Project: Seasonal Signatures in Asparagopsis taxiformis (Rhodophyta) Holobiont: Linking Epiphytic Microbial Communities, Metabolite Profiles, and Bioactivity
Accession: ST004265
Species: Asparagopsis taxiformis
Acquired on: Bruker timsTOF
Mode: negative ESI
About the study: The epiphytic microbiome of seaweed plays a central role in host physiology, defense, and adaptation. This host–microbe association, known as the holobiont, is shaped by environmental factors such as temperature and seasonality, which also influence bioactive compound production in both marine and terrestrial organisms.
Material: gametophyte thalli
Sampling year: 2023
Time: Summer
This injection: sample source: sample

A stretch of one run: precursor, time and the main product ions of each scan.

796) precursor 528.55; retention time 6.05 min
ProductMz | intensity
:-: | :-:
126.90 | 1.00
248.76 | 0.10
250.75 | 0.13
252.76 | 0.14
274.80 | 0.08
288.79 | 0.08
324.88 | 0.08
330.75 | 0.08
338.86 | 0.09

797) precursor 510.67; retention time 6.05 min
ProductMz | intensity
:-: | :-:
126.91 | 1.00
268.89 | 0.26
308.82 | 0.26
322.93 | 0.20
428.74 | 0.42
430.74 | 0.22
432.74 | 0.22

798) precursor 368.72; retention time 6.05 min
ProductMz | intensity
:-: | :-:
126.91 | 1.00

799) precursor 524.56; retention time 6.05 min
ProductMz | intensity
:-: | :-:
126.91 | 1.00

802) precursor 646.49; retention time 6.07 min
ProductMz | intensity
:-: | :-:
120.99 | 0.29
126.91 | 1.00
170.91 | 0.10
240.75 | 0.14
250.75 | 0.95
252.75 | 0.60
286.74 | 0.23
314.82 | 0.82
316.81 | 0.67
317.81 | 0.11
322.73 | 0.11
330.82 | 0.16
330.83 | 0.17
332.82 | 0.17
392.73 | 0.25
394.72 | 0.71
396.72 | 0.56
486.65 | 0.18
488.65 | 0.13
646.49 | 0.11

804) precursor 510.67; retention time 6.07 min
ProductMz | intensity
:-: | :-:
126.91 | 1.00
308.82 | 0.48
350.83 | 0.40
430.75 | 0.44

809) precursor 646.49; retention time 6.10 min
ProductMz | intensity
:-: | :-:
120.99 | 0.18
126.91 | 1.00
238.75 | 0.08
248.76 | 0.11
250.75 | 0.70
252.75 | 0.69
254.75 | 0.09
284.74 | 0.10
285.50 | 0.07
286.74 | 0.19
314.82 | 0.77
316.81 | 0.38
322.74 | 0.13
330.83 | 0.17
392.73 | 0.48
393.73 | 0.09
394.73 | 0.51
396.73 | 0.16
486.65 | 0.16
488.64 | 0.19

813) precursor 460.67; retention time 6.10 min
ProductMz | intensity
:-: | :-:
126.91 | 1.00

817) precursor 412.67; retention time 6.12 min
ProductMz | intensity
:-: | :-:
126.91 | 1.00

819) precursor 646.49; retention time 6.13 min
ProductMz | intensity
:-: | :-:
120.99 | 0.15
126.91 | 1.00
214.83 | 0.14
248.75 | 0.37
250.75 | 0.73
252.75 | 0.28
288.74 | 0.13
314.82 | 0.50
316.82 | 0.45
378.73 | 0.29
392.73 | 0.23
394.72 | 0.55
396.71 | 0.12
477.16 | 0.14
486.64 | 0.15

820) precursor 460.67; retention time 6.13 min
ProductMz | intensity
:-: | :-:
126.91 | 1.00

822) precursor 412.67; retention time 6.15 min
ProductMz | intensity
:-: | :-:
138.87 | 1.00

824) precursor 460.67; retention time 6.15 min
ProductMz | intensity
:-: | :-:
126.90 | 1.00

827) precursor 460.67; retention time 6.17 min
ProductMz | intensity
:-: | :-:
126.91 | 1.00

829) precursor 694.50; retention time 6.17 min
ProductMz | intensity
:-: | :-:
116.93 | 0.22
126.90 | 1.00
218.83 | 0.23
334.84 | 0.30
372.82 | 0.24
694.51 | 0.49

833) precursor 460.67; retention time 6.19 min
ProductMz | intensity
:-: | :-:
126.91 | 1.00

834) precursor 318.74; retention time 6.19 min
ProductMz | intensity
:-: | :-:
126.91 | 1.00
170.99 | 0.60
316.73 | 0.69

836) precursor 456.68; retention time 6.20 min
ProductMz | intensity
:-: | :-:
170.85 | 0.93
350.87 | 1.00

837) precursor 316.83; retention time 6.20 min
ProductMz | intensity
:-: | :-:
126.90 | 1.00

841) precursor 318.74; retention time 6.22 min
ProductMz | intensity
:-: | :-:
126.91 | 1.00

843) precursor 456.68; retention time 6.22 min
ProductMz | intensity
:-: | :-:
126.91 | 1.00

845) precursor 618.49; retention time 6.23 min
ProductMz | intensity
:-: | :-:
126.90 | 0.90
153.09 | 0.21
250.75 | 1.00
252.75 | 0.82
286.74 | 0.21
298.74 | 0.89
300.74 | 0.20
318.74 | 0.42

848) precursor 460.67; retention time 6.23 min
ProductMz | intensity
:-: | :-:
126.90 | 1.00

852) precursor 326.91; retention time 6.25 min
ProductMz | intensity
:-: | :-:
172.85 | 1.00
326.91 | 0.67

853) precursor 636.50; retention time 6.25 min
ProductMz | intensity
:-: | :-:
126.91 | 0.48
170.85 | 0.12
180.83 | 0.15
248.76 | 0.25
250.75 | 1.00
251.76 | 0.16
252.75 | 0.39
254.75 | 0.21
476.66 | 0.16
554.57 | 0.16
556.57 | 0.13
636.50 | 0.18

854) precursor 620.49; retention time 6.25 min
ProductMz | intensity
:-: | :-:
126.90 | 1.00
250.75 | 0.43
252.75 | 0.20
296.74 | 0.18
298.74 | 0.27
300.74 | 0.16
320.74 | 0.16

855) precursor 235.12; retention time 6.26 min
ProductMz | intensity
:-: | :-:
235.13 | 1.00

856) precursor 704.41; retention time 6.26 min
ProductMz | intensity
:-: | :-:
126.90 | 0.51
354.74 | 0.35
356.74 | 0.10
370.74 | 0.18
372.73 | 0.16
382.74 | 0.17
384.74 | 0.13
384.75 | 0.14
540.57 | 0.20
542.57 | 0.60
544.57 | 1.00
545.58 | 0.11
546.57 | 0.40

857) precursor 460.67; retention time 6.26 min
ProductMz | intensity
:-: | :-:
126.91 | 1.00

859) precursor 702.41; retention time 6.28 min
ProductMz | intensity
:-: | :-:
126.91 | 0.14
152.85 | 0.04
238.75 | 0.06
240.75 | 0.07
250.75 | 0.10
352.75 | 0.14
354.74 | 0.13
356.74 | 0.22
370.74 | 0.05
372.74 | 0.18
380.75 | 0.06
382.74 | 0.30
383.75 | 0.07
384.74 | 0.28
386.73 | 0.08
461.66 | 0.05
463.66 | 0.05
539.56 | 0.04
540.58 | 0.33
541.58 | 0.05
542.57 | 1.00
543.58 | 0.10
544.54 | 0.05
544.57 | 0.76
546.57 | 0.14

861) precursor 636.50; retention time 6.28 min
ProductMz | intensity
:-: | :-:
126.90 | 0.15
248.76 | 0.12
250.75 | 0.70
252.75 | 1.00
554.58 | 0.12

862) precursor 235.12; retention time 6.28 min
ProductMz | intensity
:-: | :-:
177.09 | 1.00
235.12 | 0.46

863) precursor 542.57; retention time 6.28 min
ProductMz | intensity
:-: | :-:
126.91 | 1.00
270.83 | 0.32

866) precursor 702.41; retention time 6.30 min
ProductMz | intensity
:-: | :-:
126.90 | 0.20
238.76 | 0.07
240.75 | 0.06
242.75 | 0.04
250.75 | 0.09
252.75 | 0.07
254.75 | 0.04
276.79 | 0.05
352.74 | 0.06
354.74 | 0.28
356.74 | 0.20
368.74 | 0.04
370.74 | 0.09
372.74 | 0.09
380.74 | 0.07
382.74 | 0.38
384.74 | 0.35
385.74 | 0.04
386.73 | 0.04
461.69 | 0.05
472.73 | 0.05
538.58 | 0.05
540.58 | 0.49
541.59 | 0.05
542.57 | 1.00
543.58 | 0.10
544.57 | 0.94
546.57 | 0.11

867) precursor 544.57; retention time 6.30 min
ProductMz | intensity
:-: | :-:
126.90 | 1.00

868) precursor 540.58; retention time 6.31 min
ProductMz | intensity
:-: | :-:
126.91 | 1.00

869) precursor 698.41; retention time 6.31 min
ProductMz | intensity
:-: | :-:
126.90 | 0.24
182.83 | 0.06
232.03 | 0.06
250.75 | 0.14
252.75 | 0.10
352.75 | 0.11
354.75 | 0.13
356.74 | 0.07
370.74 | 0.08
380.74 | 0.08
382.74 | 0.11
538.58 | 0.32
540.58 | 1.00
542.57 | 0.44

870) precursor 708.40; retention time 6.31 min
ProductMz | intensity
:-: | :-:
126.91 | 0.15
240.75 | 0.14
252.74 | 0.10
254.75 | 0.13
276.80 | 0.11
356.74 | 0.23
358.74 | 0.20
372.74 | 0.14
374.73 | 0.16
382.74 | 0.23
384.73 | 0.17
386.73 | 0.35
464.87 | 0.16
466.87 | 0.11
544.57 | 0.52
546.57 | 1.00
546.79 | 0.12
547.57 | 0.22
548.57 | 0.37
549.57 | 0.09

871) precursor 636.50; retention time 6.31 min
ProductMz | intensity
:-: | :-:
126.90 | 1.00
248.75 | 0.18
250.75 | 0.88
252.75 | 0.59
439.24 | 0.16
476.67 | 0.16
556.57 | 0.16

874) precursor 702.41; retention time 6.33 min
ProductMz | intensity
:-: | :-:
126.91 | 0.20
238.75 | 0.11
240.75 | 0.09
250.76 | 0.10
352.75 | 0.08
354.74 | 0.27
355.75 | 0.06
356.74 | 0.17
368.74 | 0.04
370.74 | 0.11
372.74 | 0.08
380.74 | 0.11
382.74 | 0.29
384.73 | 0.22
386.74 | 0.04
462.87 | 0.06
463.65 | 0.05
464.86 | 0.07
540.55 | 0.04
540.58 | 0.33
541.58 | 0.08
542.58 | 0.97
543.58 | 0.09
544.57 | 1.00
545.57 | 0.05
546.57 | 0.24
598.88 | 0.06
599.00 | 0.04

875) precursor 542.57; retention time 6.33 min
ProductMz | intensity
:-: | :-:
113.99 | 1.00

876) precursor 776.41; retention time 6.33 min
ProductMz | intensity
:-: | :-:
101.73 | 0.15
126.90 | 0.48
214.89 | 0.39
216.90 | 0.55
290.83 | 0.16
398.73 | 0.60
399.73 | 0.22
400.74 | 0.15
410.74 | 0.19
442.71 | 0.17
443.73 | 0.16
468.66 | 0.16
477.65 | 0.21
479.65 | 0.33
481.65 | 0.18
524.65 | 0.30
526.65 | 0.48
598.56 | 0.26
730.40 | 0.18
774.41 | 0.32
776.41 | 1.00

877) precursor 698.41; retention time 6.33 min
ProductMz | intensity
:-: | :-:
126.90 | 0.33
352.75 | 0.18
354.74 | 0.19
370.72 | 0.14
370.74 | 0.19
380.74 | 0.35
382.74 | 0.24
459.65 | 0.16
538.58 | 0.34
540.57 | 1.00
542.58 | 0.49

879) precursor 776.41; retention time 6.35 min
ProductMz | intensity
:-: | :-:
126.90 | 0.23
214.90 | 1.00
216.90 | 0.34
250.76 | 0.29
338.83 | 0.15
374.73 | 0.17
382.74 | 0.23
396.74 | 0.15
398.73 | 0.51
400.73 | 0.55
410.73 | 0.15
412.73 | 0.16
442.72 | 0.30
443.73 | 0.21
444.72 | 0.35
461.66 | 0.16
477.65 | 0.28
479.65 | 0.57
481.64 | 0.27
522.65 | 0.26
524.65 | 0.37
526.65 | 0.17
596.57 | 0.17
600.56 | 0.23
634.76 | 0.17
728.41 | 0.18
774.41 | 0.59
776.41 | 0.85

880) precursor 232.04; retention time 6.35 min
ProductMz | intensity
:-: | :-:
168.08 | 0.28
169.09 | 0.25
232.04 | 1.00

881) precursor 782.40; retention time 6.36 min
ProductMz | intensity
:-: | :-:
126.90 | 0.80
214.90 | 0.21
216.90 | 0.27
238.11 | 0.22
252.75 | 0.21
400.73 | 0.42
483.65 | 0.20
524.65 | 0.20
780.40 | 1.00
782.40 | 0.54

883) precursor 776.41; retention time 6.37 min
ProductMz | intensity
:-: | :-:
126.91 | 0.30
214.90 | 0.37
216.90 | 0.48
218.83 | 0.14
318.83 | 0.09
336.81 | 0.10
384.74 | 0.09
398.74 | 0.18
400.73 | 0.23
426.72 | 0.16
440.73 | 0.16
442.72 | 0.24
443.73 | 0.11
454.72 | 0.10
456.72 | 0.09
477.65 | 0.25
479.65 | 0.33
481.65 | 0.10
522.66 | 0.09
524.65 | 0.35
526.58 | 0.10
526.64 | 0.15
570.57 | 0.11
598.56 | 0.14
600.57 | 0.17
612.56 | 0.13
774.41 | 0.30
776.41 | 1.00

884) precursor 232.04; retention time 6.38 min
ProductMz | intensity
:-: | :-:
155.01 | 0.13
168.08 | 1.00
232.04 | 0.96

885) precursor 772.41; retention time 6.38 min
ProductMz | intensity
:-: | :-:
126.90 | 0.52
214.90 | 0.95
383.46 | 0.28
390.01 | 0.36
398.74 | 0.45
410.73 | 0.27
475.65 | 0.45
477.65 | 0.45
520.66 | 0.36
522.65 | 0.56
596.58 | 0.36
612.57 | 0.27
692.48 | 0.32
701.96 | 0.31
772.40 | 0.37
772.42 | 1.00

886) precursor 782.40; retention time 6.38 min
ProductMz | intensity
:-: | :-:
216.90 | 0.45
400.73 | 0.47
402.73 | 0.35
444.72 | 0.46
481.64 | 0.34
481.66 | 0.33
618.56 | 0.34
780.40 | 1.00
780.41 | 0.54
782.40 | 0.52
782.44 | 0.43

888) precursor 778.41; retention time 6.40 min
ProductMz | intensity
:-: | :-:
126.91 | 0.44
214.90 | 0.23
215.90 | 0.32
216.90 | 0.61
252.75 | 0.30
282.89 | 0.16
376.73 | 0.17
400.73 | 0.25
414.73 | 0.22
426.72 | 0.17
440.73 | 0.21
444.72 | 0.20
454.74 | 0.17
456.73 | 0.17
465.65 | 0.28
477.65 | 0.27
479.65 | 0.44
480.65 | 0.19
481.65 | 0.29
522.65 | 0.17
524.65 | 0.27
526.65 | 0.18
556.57 | 0.30
572.57 | 0.26
598.57 | 0.28
776.41 | 0.72
778.40 | 1.00
